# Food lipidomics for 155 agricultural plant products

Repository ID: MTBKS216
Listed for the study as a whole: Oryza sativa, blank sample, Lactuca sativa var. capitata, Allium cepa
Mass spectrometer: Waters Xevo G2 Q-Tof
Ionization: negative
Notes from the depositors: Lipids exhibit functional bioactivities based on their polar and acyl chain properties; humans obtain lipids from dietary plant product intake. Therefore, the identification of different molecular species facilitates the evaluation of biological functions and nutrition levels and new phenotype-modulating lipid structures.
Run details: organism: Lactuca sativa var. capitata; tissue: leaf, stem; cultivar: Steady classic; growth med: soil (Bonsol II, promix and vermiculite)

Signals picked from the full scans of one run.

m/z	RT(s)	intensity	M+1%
796.622	341	3.2e2	-
794.611	342	6.3e2	-
976.737	342	5.5e2	-
879.662	342	4.3e2	-
820.641	342	4.2e2	-
1480.229	342	3.7e2	-
862.469	342	3.3e2	-
672.463	342	2.9e2	-
858.479	342	2.8e2	-
861.495	342	2.0e2	-
706.638	342	1.8e2	-
842.593	344	5.3e2	-
814.616	344	1.6e2	-
136.050	344	1.5e2	-
1105.059	345	2.8e2	-
144.882	345	2.7e2	-
800.609	345	1.7e2	-
320.720	345	1.6e2	-
696.476	345	4.0e2	-
485.285	345	2.1e2	-
956.711	345	1.6e2	-
955.723	345	4.4e2	-
935.703	345	4.4e2	-
976.750	345	3.6e2	-
910.684	345	3.6e2	-
831.621	345	3.3e2	-
985.710	345	2.6e2	-
953.515	345	2.3e2	-
887.661	346	6.4e2	-
826.632	346	4.2e2	-
735.540	346	3.0e2	-
673.479	346	2.9e2	-
960.726	346	2.8e2	-
560.472	346	3.6e2	-
1003.754	346	3.4e2	-
912.672	346	2.0e2	-
1090.730	346	6.8e2	-
1295.125	346	6.1e2	-
1052.755	346	4.5e2	-
913.669	346	2.6e2	-
697.473	346	2.2e2	-
1116.736	346	1.7e2	-
984.724	346	3.6e2	-
884.654	346	3.6e2	-
148.055	346	2.9e2	-
1027.727	346	2.4e2	-
1087.752	347	3.0e2	-
952.520	347	2.0e2	-
696.467	347	3.6e2	-
142.880	347	2.7e2	-
1076.750	347	5.4e2	-
859.625	347	5.2e2	-
1051.754	347	4.5e2	-
860.613	347	4.1e2	-
981.718	347	3.2e2	-
1117.738	347	2.0e2	-
959.713	347	1.8e2	-
922.585	347	2.6e2	-
1112.767	347	2.4e2	-
106.040	347	2.3e2	-
954.738	347	1.8e2	-
813.626	348	7.0e2	-
861.619	348	3.8e2	-
144.885	348	3.3e2	-
844.634	348	2.0e2	-
970.688	348	2.6e2	-
123.053	348	1.9e2	-
1091.730	348	4.2e2	34
901.538	348	2.2e2	-
1125.695	348	6.4e2	76
951.528	348	2.6e2	-
913.668	348	2.5e2	-
142.885	348	2.3e2	-
874.637	348	1.6e2	-
860.624	349	4.6e2	-
912.677	349	4.4e2	-
897.660	349	2.9e2	-
1008.747	349	6.1e2	-
885.636	349	3.0e2	-
1141.710	349	2.5e2	-
134.038	349	2.1e2	-
813.614	349	5.2e2	-
939.544	349	5.0e2	-
802.564	349	4.3e2	-
1009.729	349	3.4e2	-
1096.730	349	2.0e2	-
940.676	349	2.8e2	-
826.560	349	2.2e2	-
1072.717	349	2.2e2	-
828.596	349	1.7e2	-
736.534	349	1.6e2	-
1002.748	350	2.9e2	-
969.683	350	2.0e2	-
106.042	350	1.7e2	-
826.628	350	1.7e2	-
848.630	350	3.5e2	-
801.624	350	2.6e2	-
320.714	350	2.3e2	-
1097.748	350	2.0e2	-
800.616	350	1.8e2	-
1133.713	350	1.7e2	-
127.051	350	2.6e2	-
1069.700	350	4.2e2	-
895.563	350	2.4e2	-
873.628	351	6.0e2	-
768.654	351	4.5e2	-
699.632	351	4.0e2	-
144.882	351	3.6e2	-
954.744	351	2.6e2	-
859.675	351	5.2e2	-
952.732	351	2.9e2	-
952.514	351	1.8e2	-
897.681	351	4.2e2	-
1070.709	351	3.6e2	-
843.618	351	3.6e2	-
940.701	351	3.4e2	-
698.634	351	6.5e2	-
1008.732	351	4.2e2	-
691.430	351	2.6e2	-
772.647	352	3.4e2	-
861.649	352	3.0e2	-
769.656	352	2.8e2	-
954.519	352	2.2e2	-
850.616	352	5.5e2	-
842.597	352	3.1e2	-
715.599	352	1.8e2	-
885.651	353	4.6e2	-
824.621	353	4.2e2	-
940.539	353	3.6e2	-
900.709	353	3.2e2	-
670.451	353	2.4e2	-
814.613	353	2.2e2	-
694.456	353	6.5e2	-
796.642	353	3.9e2	-
847.621	353	6.8e2	-
800.628	353	3.0e2	-
736.547	353	2.9e2	-
754.656	353	2.6e2	-
106.043	353	2.2e2	-
886.663	354	6.2e2	-
859.631	354	4.2e2	-
981.738	354	2.8e2	-
752.648	354	2.7e2	-
748.662	355	6.5e2	-
758.634	355	3.7e2	-
669.456	355	3.7e2	-
750.639	355	3.6e2	-
742.647	355	3.2e2	-
704.594	355	2.7e2	-
737.653	355	2.2e2	-
696.650	355	1.8e2	-
724.649	355	4.5e2	-
939.533	355	3.4e2	-
547.477	355	2.3e2	-
703.608	356	6.6e2	-
842.582	356	3.4e2	-
925.685	356	2.7e2	-
923.687	356	2.6e2	-
732.622	357	6.2e2	-
792.605	357	5.2e2	-
123.057	357	3.9e2	-
913.684	357	3.0e2	-
696.472	358	3.4e2	-
134.036	358	2.4e2	-
138.031	358	2.1e2	-
902.661	358	2.1e2	-
802.566	358	1.8e2	-
1029.752	359	6.2e2	-
732.601	359	4.5e2	-
895.647	359	3.2e2	-
852.656	359	2.0e2	-
1090.748	359	1.6e2	-
1055.778	360	2.2e2	-
651.506	360	2.0e2	-
137.012	360	1.7e2	-
182.839	360	1.5e2	-
1053.758	360	6.8e2	-
924.606	360	4.4e2	-
888.656	360	2.2e2	-
899.658	360	1.6e2	-
829.644	361	3.0e2	-
983.729	361	6.4e2	68
697.481	361	2.2e2	-
946.597	361	1.9e2	-
910.678	362	5.6e2	-
180.841	362	4.2e2	-
985.749	362	2.1e2	-
694.447	364	2.8e2	-
939.531	365	3.4e2	-
142.883	365	4.0e2	-
730.642	366	4.7e2	-
802.561	366	2.7e2	-
666.642	366	4.9e2	-
1081.764	367	4.0e2	-
886.674	367	3.9e2	-
742.657	367	3.4e2	-
505.460	367	3.0e2	-
842.600	367	2.0e2	-
137.010	367	1.6e2	-
695.460	368	6.7e2	57
